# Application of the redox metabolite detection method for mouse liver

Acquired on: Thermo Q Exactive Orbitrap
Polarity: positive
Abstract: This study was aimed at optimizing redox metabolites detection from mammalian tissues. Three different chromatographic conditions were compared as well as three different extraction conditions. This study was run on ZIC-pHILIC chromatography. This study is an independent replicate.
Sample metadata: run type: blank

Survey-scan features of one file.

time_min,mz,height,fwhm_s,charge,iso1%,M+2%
0.72,118.086,3.2e4,86,-,-,-
0.72,317.149,2.8e4,20,-,-,-
0.74,74.102,3.7e4,21,-,-,-
0.74,285.200,3.4e4,155,-,-,-
0.79,480.234,3.5e4,26,-,-,-
0.79,685.202,3.1e4,17,-,-,-
0.79,172.097,2.7e4,68,-,-,-
0.82,107.967,3.5e4,39,-,-,-
0.87,74.096,2.1e7,17,-,-,-
0.87,337.143,3.3e4,38,-,-,-
0.89,273.253,3.8e4,18,-,-,-
0.89,338.341,2.9e4,32,-,-,-
0.89,322.910,2.7e4,12,-,-,-
0.89,478.388,2.7e4,30,-,-,-
0.95,238.099,2.8e4,44,-,-,-
0.97,891.817,3.1e4,11,-,-,-
0.97,708.511,3.0e4,29,-,-,-
1.00,185.117,3.0e4,279,-,-,-
1.00,340.267,3.0e4,11,-,-,-
1.02,461.272,3.4e4,21,-,-,-
1.05,444.404,4.3e4,44,-,-,-
1.05,752.513,3.6e4,118,-,-,-
1.05,74.060,3.0e4,131,-,-,-
1.05,522.281,2.7e4,24,-,-,-
1.10,376.060,3.2e4,23,-,-,-
1.10,183.102,2.8e4,23,-,-,-
1.12,74.096,1.8e7,11,-,-,-
1.15,173.119,4.3e4,63,-,-,-
1.15,337.296,3.6e4,98,-,-,-
1.15,278.269,3.1e4,33,-,-,-
1.15,187.180,3.1e4,6,-,-,-
1.15,713.646,2.8e4,18,-,-,-
1.17,898.782,3.5e4,41,-,-,-
1.20,358.201,4.2e4,282,-,-,-
1.20,710.628,3.3e4,163,-,-,-
1.20,178.131,2.8e4,21,-,-,-
1.27,139.075,2.9e4,42,-,-,-
1.32,866.811,3.9e4,152,-,-,-
1.32,193.002,2.8e4,23,-,-,-
1.32,220.199,2.8e4,47,-,-,-
1.35,74.096,1.6e7,15,-,-,-
1.35,480.234,3.2e4,20,-,-,-
1.35,107.967,2.7e4,35,-,-,-
1.37,332.005,3.0e4,27,-,-,-
1.40,128.953,4.8e5,68,-,-,-
1.40,225.196,3.3e4,81,-,-,-
1.40,496.420,3.2e4,66,-,-,-
1.42,444.404,3.1e4,84,-,-,-
1.45,74.096,1.2e7,5,-,-,-
1.45,339.311,7.8e4,51,-,-,-
1.45,666.602,3.6e4,8,-,-,-
1.45,118.068,3.2e4,63,-,-,-
1.45,155.047,2.8e4,8,-,-,-
1.45,118.065,2.7e4,53,-,-,-
1.50,74.096,1.3e7,6,-,-,-
1.50,480.234,3.0e4,14,-,-,-
1.52,247.226,2.9e4,47,-,-,-
1.57,74.096,1.3e7,14,1,0,-
1.57,574.494,3.5e4,115,-,-,-
1.57,188.129,2.8e4,14,-,-,-
1.60,236.113,3.0e4,30,-,-,-
1.62,356.222,3.1e4,21,-,-,-
1.62,287.221,2.7e4,18,-,-,-
1.65,658.509,2.7e4,9,-,-,-
1.67,337.143,3.4e4,240,-,-,-
1.70,146.173,3.2e4,11,-,-,-
1.70,79.021,2.8e4,9,-,-,-
1.72,370.431,4.1e4,172,-,-,-
1.72,125.096,2.9e4,15,-,-,-
1.75,626.534,3.1e4,42,-,-,-
1.75,439.382,3.0e4,21,-,-,-
1.80,188.129,3.0e4,47,-,-,-
1.83,628.194,1.2e5,9,1,49,35
1.83,702.212,1.0e5,8,1,61,45
1.83,554.176,8.7e4,9,1,54,-
1.83,776.230,8.6e4,8,1,51,49
1.83,463.130,5.9e4,9,-,-,-
1.83,850.250,5.8e4,8,-,-,-
1.85,74.096,1.0e7,18,-,-,-
1.85,536.165,3.2e5,20,1,52,31
1.85,371.101,1.3e5,12,1,31,-
1.85,238.199,5.0e4,109,-,-,-
1.85,445.120,4.9e4,17,-,-,-
1.85,480.157,3.5e4,11,-,-,-
1.88,223.063,9.0e4,14,-,-,-
1.88,297.082,7.5e4,12,-,-,-
1.88,190.071,2.9e4,9,-,-,-
1.90,610.183,2.4e5,20,1,55,44
1.90,684.202,1.5e5,15,1,66,50
1.90,389.111,6.2e4,11,-,-,-
1.95,758.221,9.9e4,23,1,66,55
1.98,237.196,3.0e5,97,-,-,-
1.98,832.239,5.0e4,35,-,-,-
1.98,384.253,3.3e4,21,-,-,-
1.98,172.097,3.0e4,39,-,-,-
1.98,346.310,2.7e4,9,-,-,-
2.00,169.086,3.1e4,63,-,-,-
2.00,436.304,2.9e4,11,-,-,-
2.03,125.096,3.1e4,12,-,-,-
2.03,834.237,3.1e4,27,-,-,-
2.03,143.082,2.8e4,15,-,-,-
2.05,898.781,2.9e4,65,-,-,-
2.08,173.154,3.8e4,341,-,-,-
2.08,242.284,3.6e4,92,-,-,-
2.08,202.922,3.2e4,17,-,-,-
2.10,252.159,3.1e4,92,-,-,-
2.13,74.096,9.4e6,26,-,-,-
2.13,839.786,3.5e4,136,-,-,-
2.13,135.080,3.0e4,45,-,-,-
2.13,229.086,2.9e4,77,-,-,-
2.13,490.401,2.7e4,15,-,-,-
2.15,496.339,2.9e4,12,-,-,-
2.18,833.240,4.3e4,35,-,-,-
2.18,908.855,2.7e4,15,-,-,-
2.20,934.874,3.7e4,36,-,-,-
2.20,272.258,2.8e4,18,-,-,-
2.25,278.269,3.6e4,71,-,-,-
2.25,277.237,3.6e4,250,-,-,-
2.25,247.226,3.0e4,33,-,-,-
2.28,338.341,3.1e4,75,-,-,-
2.28,122.096,2.7e4,69,-,-,-
2.33,140.107,3.2e4,26,-,-,-
2.33,294.263,3.2e4,77,-,-,-
2.33,109.101,3.2e4,100,-,-,-
2.33,179.997,2.8e4,62,-,-,-
2.33,170.118,2.7e4,62,-,-,-
2.35,658.508,3.2e4,33,-,-,-
2.35,81.045,3.0e4,20,-,-,-
2.38,199.217,3.7e4,50,-,-,-
2.38,288.253,2.9e4,47,-,-,-
2.38,377.325,2.8e4,14,-,-,-
2.40,172.181,3.3e4,54,-,-,-
2.40,317.149,3.0e4,151,-,-,-
2.43,417.376,3.3e4,199,-,-,-
2.45,239.148,2.0e5,6,-,-,-
2.45,291.253,4.1e4,365,-,-,-
2.45,256.175,4.0e4,12,-,-,-
2.48,240.142,4.9e4,39,-,-,-
2.48,346.310,3.0e4,38,-,-,-
2.50,128.953,5.6e5,38,-,-,-
2.50,99.055,3.4e4,196,-,-,-
2.53,202.922,3.5e4,106,-,-,-
2.53,274.910,3.5e4,115,-,-,-
2.53,471.105,3.3e4,297,-,-,-
2.53,118.086,3.2e4,51,-,-,-
2.53,626.534,3.2e4,41,-,-,-
2.55,211.180,1.2e5,81,-,-,-
2.55,193.159,2.8e4,50,-,-,-
2.58,74.096,6.6e6,20,-,-,-
2.58,408.272,8.1e4,388,-,-,-
2.60,510.311,4.2e4,219,-,-,-
2.60,135.080,2.9e4,24,-,-,-
2.68,220.199,2.9e4,51,-,-,-
2.68,238.099,2.9e4,80,-,-,-
2.73,74.097,6.4e6,6,-,-,-
2.73,220.177,2.8e4,50,-,-,-
2.73,249.206,2.7e4,21,-,-,-
2.76,280.162,3.6e4,480,-,-,-
2.83,185.201,3.0e4,38,-,-,-
2.86,300.201,2.9e4,41,-,-,-
2.88,892.830,3.2e4,41,-,-,-
2.88,356.221,3.1e4,41,-,-,-
2.91,126.091,2.8e4,42,-,-,-
2.96,74.096,6.2e6,24,-,-,-
2.96,364.136,4.9e4,261,-,-,-
2.96,853.801,3.5e4,104,-,-,-
2.96,122.060,3.0e4,48,-,-,-
2.96,839.786,2.8e4,33,-,-,-
2.96,535.265,2.7e4,80,-,-,-
2.98,242.284,3.8e4,32,-,-,-
2.98,835.756,3.0e4,50,-,-,-
2.98,780.705,2.9e4,119,-,-,-
3.03,74.096,5.3e6,9,-,-,-
3.06,128.953,5.2e5,21,-,-,-
3.06,193.002,3.2e4,65,-,-,-
3.06,141.051,3.0e4,12,-,-,-
3.06,107.967,2.8e4,33,-,-,-
3.11,574.494,2.9e4,66,-,-,-
3.13,186.185,4.7e4,101,-,-,-
3.13,240.180,3.1e4,45,-,-,-
3.13,139.075,2.9e4,57,-,-,-
3.18,158.118,3.0e4,80,-,-,-
3.21,136.076,2.8e4,21,-,-,-
3.21,285.200,2.8e4,18,-,-,-
3.23,188.129,2.7e4,113,-,-,-
3.26,74.096,5.1e6,20,-,-,-
3.36,128.953,5.1e5,48,-,-,-
3.36,658.508,2.7e4,11,-,-,-
3.38,445.120,2.8e4,12,-,-,-
3.41,118.068,2.8e4,68,-,-,-
3.43,226.097,2.8e4,113,-,-,-
3.46,178.123,1.2e5,119,-,-,-
3.48,305.171,3.3e4,241,-,-,-
3.51,226.159,4.8e4,14,-,-,-
3.51,280.105,3.0e4,201,-,-,-
3.51,806.721,3.0e4,110,-,-,-
3.54,279.180,2.9e4,80,-,-,-
3.54,898.782,2.8e4,24,-,-,-
3.56,74.096,5.0e6,14,-,-,-
3.56,306.300,4.2e4,21,-,-,-
3.56,426.209,2.9e4,50,-,-,-
3.61,171.186,6.8e4,51,-,-,-
3.61,275.258,4.1e4,395,-,-,-
3.61,416.214,3.1e4,101,-,-,-
3.61,376.305,2.8e4,30,-,-,-
3.61,293.196,2.7e4,32,-,-,-
3.64,284.294,2.7e4,11,-,-,-
3.64,285.200,2.7e4,23,-,-,-
3.69,332.999,3.2e4,192,-,-,-
3.69,866.813,2.9e4,18,-,-,-
3.69,872.767,2.8e4,69,-,-,-
3.71,759.220,3.1e4,29,-,-,-
3.71,178.131,2.9e4,24,-,-,-
3.71,200.201,2.8e4,109,-,-,-
3.74,74.096,4.2e6,9,-,-,-
3.74,417.040,6.6e4,166,-,-,-
3.74,336.105,2.9e4,175,-,-,-
3.74,432.387,2.8e4,20,-,-,-
3.76,439.381,3.6e4,109,-,-,-
3.76,738.659,3.0e4,42,-,-,-
3.76,273.253,3.0e4,115,-,-,-
3.79,74.096,4.0e6,5,-,-,-
3.84,629.553,2.9e4,136,-,-,-
3.86,211.169,3.5e4,424,-,-,-
3.89,196.126,2.8e4,24,-,-,-
3.91,415.042,9.1e4,287,-,-,-
3.91,238.180,3.3e4,33,-,-,-
3.91,127.075,3.2e4,48,-,-,-
3.94,74.096,4.1e6,15,-,-,-
3.94,478.389,2.8e4,62,-,-,-
3.99,319.284,3.3e4,175,-,-,-
3.99,388.342,3.0e4,47,-,-,-
4.01,135.080,3.1e4,136,-,-,-
4.01,907.769,2.9e4,119,-,-,-
4.04,404.236,4.1e4,291,-,-,-
4.04,143.107,3.6e4,217,-,-,-
4.04,332.005,3.0e4,128,-,-,-
4.04,898.781,2.7e4,12,-,-,-
4.09,252.159,3.6e4,323,-,-,-
4.14,277.179,3.0e4,45,-,-,-
4.16,225.196,3.3e4,338,-,-,-
4.16,220.133,3.0e4,178,-,-,-
4.19,362.211,4.2e4,342,-,-,-
4.26,588.447,5.5e4,276,-,-,-
4.26,346.310,2.8e4,121,-,-,-
4.29,74.096,3.9e6,18,-,-,-
4.29,128.953,4.9e5,36,-,-,-
4.29,308.279,4.9e4,267,-,-,-
4.29,432.387,3.1e4,23,-,-,-
4.29,256.175,3.0e4,187,-,-,-
4.34,74.096,3.4e6,9,-,-,-
4.36,334.338,3.5e4,169,-,-,-
4.36,193.159,3.0e4,115,-,-,-
4.39,157.170,2.4e5,60,1,13,-
4.47,360.977,3.6e4,184,-,-,-
4.47,612.181,3.0e4,32,-,-,-
4.47,249.206,2.8e4,26,-,-,-
4.49,74.099,3.5e4,39,-,-,-
4.49,658.509,3.2e4,9,-,-,-
4.49,196.126,3.0e4,109,-,-,-
4.49,580.322,2.8e4,65,-,-,-
4.52,127.112,2.8e4,63,-,-,-
4.54,128.953,4.7e5,6,-,-,-
4.54,158.118,2.8e4,163,-,-,-
4.59,314.146,2.9e4,201,-,-,-
4.62,74.096,3.6e6,6,-,-,-
4.62,229.086,3.5e4,148,-,-,-
4.64,372.319,3.0e4,72,-,-,-
4.64,174.112,2.9e4,41,-,-,-
4.64,425.364,2.8e4,193,-,-,-
4.69,74.096,3.1e6,6,-,-,-
4.69,358.980,5.0e4,213,-,-,-
4.72,332.005,3.1e4,47,-,-,-
4.72,103.956,2.7e4,136,-,-,-
4.74,432.238,5.3e4,291,-,-,-
4.74,144.175,3.1e4,145,-,-,-
4.74,388.342,2.9e4,56,-,-,-
4.74,258.243,2.7e4,11,-,-,-
4.77,159.157,5.2e4,60,-,-,-
4.79,261.121,3.7e4,287,-,-,-
4.79,172.141,3.6e4,365,-,-,-
4.79,338.341,3.0e4,288,-,-,-
4.82,405.299,3.1e4,232,-,-,-
4.84,626.534,2.8e4,18,-,-,-
4.87,74.096,3.5e6,12,-,-,-
4.87,128.953,5.1e5,9,-,-,-
4.87,621.439,3.9e4,246,-,-,-
4.87,306.300,3.8e4,151,-,-,-
4.87,125.096,3.3e4,173,-,-,-
4.87,601.522,3.2e4,30,-,-,-
4.87,574.494,3.1e4,17,-,-,-
4.89,752.513,3.7e4,115,-,-,-
4.89,279.180,2.7e4,63,-,-,-
4.92,74.097,3.1e6,9,-,-,-
4.94,128.953,4.7e5,11,-,-,-
4.99,244.190,4.7e4,365,-,-,-
5.02,371.162,2.8e4,56,-,-,-
5.04,234.149,2.8e4,204,-,-,-
5.07,183.102,3.8e4,300,-,-,-
5.07,535.265,3.4e4,104,-,-,-
5.09,242.222,7.7e4,57,-,-,-
5.09,333.300,3.5e4,302,-,-,-
5.09,198.113,3.1e4,196,-,-,-
5.09,496.420,2.9e4,41,-,-,-
5.09,317.149,2.8e4,173,-,-,-
5.09,285.200,2.8e4,57,-,-,-
5.12,128.953,5.2e5,6,-,-,-
5.12,415.211,8.7e4,401,-,-,-
5.12,332.999,3.3e4,181,-,-,-
5.14,178.131,3.0e4,11,-,-,-
5.22,139.018,8.3e4,89,-,-,-
5.22,229.199,3.7e4,157,-,-,-
5.22,74.098,2.9e4,24,-,-,-
5.22,191.128,2.8e4,74,-,-,-
5.24,188.129,2.8e4,95,-,-,-
5.30,118.068,3.6e4,84,-,-,-
5.37,135.102,5.3e5,62,-,-,-
5.37,143.107,3.1e4,313,-,-,-
5.37,372.319,3.1e4,41,-,-,-
5.42,287.221,3.5e4,323,-,-,-
5.42,109.101,3.0e4,172,-,-,-
5.42,278.247,2.7e4,11,-,-,-
5.45,143.154,8.1e4,51,-,-,-
5.45,410.186,3.5e4,100,-,-,-
5.45,439.381,3.4e4,83,-,-,-
5.45,247.227,3.3e4,320,-,-,-
5.45,220.177,3.0e4,104,-,-,-
5.45,288.253,3.0e4,78,-,-,-
5.45,74.099,2.8e4,27,-,-,-
5.45,416.214,2.7e4,38,-,-,-
5.45,180.102,2.7e4,44,-,-,-
5.50,601.522,2.8e4,41,-,-,-
5.52,74.096,2.3e6,6,-,-,-
5.52,128.953,5.6e5,24,-,-,-
5.57,293.195,2.9e4,54,-,-,-
5.57,490.400,2.9e4,29,-,-,-
5.67,241.154,5.1e4,327,-,-,-
5.67,448.350,3.7e4,275,-,-,-
5.67,226.097,3.2e4,118,-,-,-
5.70,139.018,1.1e5,47,-,-,-
5.77,128.953,6.3e5,12,-,-,-
5.77,197.154,3.1e4,94,-,-,-
5.77,336.105,3.0e4,155,-,-,-
5.82,180.044,2.7e4,36,-,-,-
5.85,172.097,4.1e4,84,-,-,-
5.85,154.086,2.9e4,151,-,-,-
5.87,139.075,3.2e4,374,-,-,-
5.92,74.097,2.8e6,6,-,-,-
5.92,371.162,2.7e4,50,-,-,-
5.95,121.040,5.3e4,178,-,-,-
5.95,422.337,4.6e4,382,-,-,-
5.97,123.080,3.0e4,158,-,-,-
6.00,118.068,3.3e4,163,-,-,-
6.05,74.096,3.0e6,21,-,-,-
6.05,135.102,5.0e5,8,-,-,-
6.07,191.128,2.8e4,71,-,-,-
6.07,143.082,2.7e4,56,-,-,-
6.10,198.113,3.0e4,175,-,-,-
6.12,158.190,2.7e4,71,-,-,-
6.18,74.098,2.8e4,23,-,-,-
6.20,135.102,4.8e5,24,-,-,-
6.20,304.899,4.2e4,256,-,-,-
6.25,139.018,1.0e5,12,-,-,-
6.30,122.096,3.0e4,63,-,-,-
6.40,74.096,3.4e6,24,-,-,-
6.40,577.413,4.0e4,169,-,-,-
6.43,139.018,1.2e5,8,-,-,-
6.43,220.199,3.3e4,54,-,-,-
6.43,549.412,3.1e4,223,-,-,-
6.55,99.055,2.7e4,47,-,-,-
6.60,170.165,4.0e4,119,-,-,-
6.65,74.097,2.6e6,6,-,-,-
6.70,135.102,5.2e5,17,-,-,-
6.70,344.892,4.7e4,69,-,-,-
6.78,74.096,3.2e6,6,-,-,-
6.80,211.180,2.8e4,63,-,-,-
6.88,74.096,3.6e6,9,-,-,-
6.88,322.910,5.5e4,319,-,-,-
6.90,277.179,3.0e4,184,-,-,-
6.93,74.096,3.5e6,8,-,-,-
6.98,521.381,6.5e4,211,-,-,-
6.98,332.005,3.4e4,267,-,-,-
7.00,139.018,1.4e5,35,-,-,-
7.00,270.217,3.2e4,84,-,-,-
7.03,74.096,3.4e6,9,-,-,-
7.03,135.102,5.3e5,8,-,-,-
7.03,217.107,3.7e4,91,-,-,-
7.03,400.887,3.3e4,128,-,-,-
7.13,138.091,3.1e4,312,-,-,-
7.21,135.102,5.1e5,65,-,-,-
7.31,74.096,3.4e6,20,-,-,-
7.31,493.350,7.2e4,240,-,-,-
7.31,226.097,3.3e4,78,-,-,-
7.33,190.107,1.9e5,258,-,-,-
7.33,220.133,2.9e4,154,-,-,-
7.33,142.086,2.9e4,491,-,-,-
7.36,220.177,2.9e4,239,-,-,-
7.41,74.096,3.7e6,11,-,-,-
7.51,74.097,3.5e6,8,-,-,-
7.51,128.071,3.3e4,273,-,-,-
